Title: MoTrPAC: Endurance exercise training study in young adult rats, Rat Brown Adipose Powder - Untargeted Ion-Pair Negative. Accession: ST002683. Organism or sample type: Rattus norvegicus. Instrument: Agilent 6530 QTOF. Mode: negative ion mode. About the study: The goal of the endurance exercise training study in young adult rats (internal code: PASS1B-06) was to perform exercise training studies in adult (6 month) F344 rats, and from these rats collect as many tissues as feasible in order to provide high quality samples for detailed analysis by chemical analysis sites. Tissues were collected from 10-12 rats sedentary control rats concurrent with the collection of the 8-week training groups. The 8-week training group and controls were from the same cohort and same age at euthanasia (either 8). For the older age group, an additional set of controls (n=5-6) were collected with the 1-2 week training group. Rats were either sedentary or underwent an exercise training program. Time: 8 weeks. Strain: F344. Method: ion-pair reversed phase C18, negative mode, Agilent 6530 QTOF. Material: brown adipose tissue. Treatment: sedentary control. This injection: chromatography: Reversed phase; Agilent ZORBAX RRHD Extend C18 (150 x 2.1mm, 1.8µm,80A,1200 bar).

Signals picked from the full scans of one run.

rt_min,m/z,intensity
15.68,384.237,6.4e3
15.68,381.261,3.7e3
15.68,765.274,3.3e3
15.68,1142.119,3.1e3
15.68,531.191,3.0e3
15.68,525.243,2.9e3
15.68,751.410,2.5e3
15.70,714.263,1.1e4
15.70,931.508,5.4e3
15.70,609.524,5.0e3
15.70,528.217,3.7e3
15.70,567.342,3.4e3
15.70,564.364,2.5e3
15.71,416.284,7.3e3
15.71,438.299,7.2e3
15.71,130.944,5.7e3
15.71,711.286,5.4e3
15.71,996.744,5.3e3
15.71,316.921,4.5e3
15.71,433.291,3.7e3
15.71,458.170,2.4e3
15.73,253.217,5.7e3
15.73,626.348,5.5e3
15.73,280.159,4.8e3
15.73,810.599,4.3e3
15.73,604.530,3.0e3
15.73,492.314,2.4e3
15.75,681.486,1.4e4
15.75,805.439,1.3e4
15.75,384.312,9.9e3
15.75,565.287,9.0e3
15.75,659.504,8.1e3
15.75,387.287,7.0e3
15.75,802.597,6.9e3
15.75,650.265,6.0e3
15.75,496.230,5.5e3
15.75,735.242,4.2e3
15.75,706.311,4.0e3
15.75,544.284,3.8e3
15.75,511.160,3.2e3
15.75,410.162,3.1e3
15.75,513.276,2.9e3
15.75,499.204,2.5e3
15.76,540.366,8.5e3
15.76,1003.672,4.3e3
15.76,450.299,4.3e3
15.76,493.254,2.7e3
15.76,562.313,2.4e3
15.78,1193.693,1.2e4
15.78,325.274,3.7e3
15.78,409.265,3.4e3
15.78,465.302,3.4e3
15.78,1066.704,2.7e3
15.78,752.333,2.3e3
15.80,667.356,1.2e4
15.80,664.382,9.7e3
15.80,1095.216,9.2e3
15.80,349.237,5.5e3
15.80,790.597,4.9e3
15.80,1105.740,2.7e3
15.80,749.360,2.5e3
15.81,415.307,1.4e4
15.81,1010.240,1.3e4
15.81,1180.194,7.5e3
15.81,464.313,5.6e3
15.81,352.211,5.2e3
15.81,431.313,3.3e3
15.83,389.301,1.2e4
15.83,974.384,4.7e3
15.83,613.337,4.1e3
15.83,1059.363,2.6e3
15.85,494.299,4.9e3
15.85,506.326,3.0e3
15.85,530.325,2.5e3
15.85,1121.643,2.4e3
15.86,569.359,1.1e4
15.86,610.373,9.3e3
15.86,401.898,7.4e3
15.86,611.373,6.8e3
15.86,911.764,5.6e3
15.86,596.355,3.4e3
15.86,695.349,2.9e3
15.86,567.385,2.8e3
15.86,317.248,2.4e3
15.88,715.415,1.1e4
15.88,656.831,8.9e3
15.88,741.809,8.1e3
15.88,826.786,7.6e3
15.88,996.742,5.6e3
15.88,877.497,4.9e3
15.88,1081.718,4.0e3
15.88,712.439,3.9e3
15.88,755.444,3.8e3
15.88,250.144,3.6e3
15.88,396.147,3.4e3
15.88,800.392,2.5e3
15.88,578.348,2.4e3
15.90,486.876,1.0e4
15.90,571.854,8.7e3
15.90,450.299,5.4e3
15.90,1054.350,5.3e3
15.90,821.450,4.8e3
15.90,978.418,3.5e3
15.90,1166.694,3.3e3
15.90,231.943,3.2e3
15.90,487.159,2.8e3
15.90,491.321,2.8e3
15.91,574.332,1.4e4
15.91,633.485,9.6e3
15.91,611.504,7.8e3
15.91,744.287,7.0e3
15.91,470.261,5.5e3
15.91,575.373,5.2e3
15.91,829.264,4.8e3
15.91,472.232,4.7e3
15.91,469.256,3.3e3
15.91,999.220,3.2e3
15.91,732.616,2.8e3
15.91,764.555,2.6e3
15.93,820.220,1.2e4
15.93,905.196,8.2e3
15.93,486.380,6.5e3
15.93,970.670,4.5e3
15.93,489.355,4.5e3
15.93,571.352,3.2e3
15.93,161.093,2.6e3
15.95,543.306,1.0e4
15.95,1173.628,7.4e3
15.95,983.607,5.8e3
15.95,1075.712,5.1e3
15.95,647.290,4.2e3
15.95,644.317,3.4e3
15.95,544.297,3.3e3
15.95,426.358,2.7e3
15.95,457.328,2.5e3
15.96,513.276,3.7e3
15.96,1085.675,3.1e3
15.96,848.547,2.9e3
15.98,415.307,1.3e4
15.98,437.267,8.4e3
15.98,1187.743,8.0e3
15.98,835.549,6.0e3
15.98,749.358,5.7e3
15.98,500.263,5.2e3
15.98,746.384,5.1e3
15.98,789.443,4.5e3
15.98,610.406,3.6e3
15.98,834.531,3.5e3
16.00,1190.719,1.0e4
16.00,558.333,6.7e3
16.00,143.991,4.0e3
16.01,878.628,7.2e3
16.01,293.249,5.5e3
16.01,611.525,3.6e3
16.01,523.326,3.3e3
16.01,349.242,2.5e3
16.03,391.251,2.5e3
16.05,506.325,1.1e4
16.05,1029.687,2.4e3
16.05,758.531,2.3e3
16.06,1056.818,1.4e4
16.06,942.603,5.0e3
16.06,752.332,4.0e3
16.06,1138.822,3.4e3
16.06,414.358,3.1e3
16.06,630.387,2.5e3
16.06,482.252,2.4e3
16.08,419.242,1.4e4
16.08,422.214,1.2e4
16.08,811.676,9.8e3
16.08,618.432,6.0e3
16.08,945.577,4.9e3
16.08,398.177,2.6e3
16.08,893.679,2.5e3
16.08,697.461,2.4e3
16.10,437.144,7.7e3
16.10,608.393,7.6e3
16.10,549.343,5.9e3
16.10,425.188,5.1e3
16.10,948.553,3.0e3
16.10,439.140,2.6e3
16.10,501.246,2.4e3
16.10,700.435,2.4e3
16.11,611.368,1.1e4
16.11,504.216,2.6e3
16.16,1180.195,9.4e3
16.16,889.590,8.3e3
16.16,663.535,3.5e3
16.16,936.630,2.9e3
16.16,939.607,2.6e3
16.16,971.592,2.6e3
16.18,685.518,1.3e4
16.18,886.615,1.3e4
16.18,717.504,9.7e3
16.18,939.739,7.0e3
16.18,530.232,5.2e3
16.18,732.455,5.0e3
16.18,1108.849,4.2e3
16.18,720.480,3.9e3
16.18,498.246,2.7e3
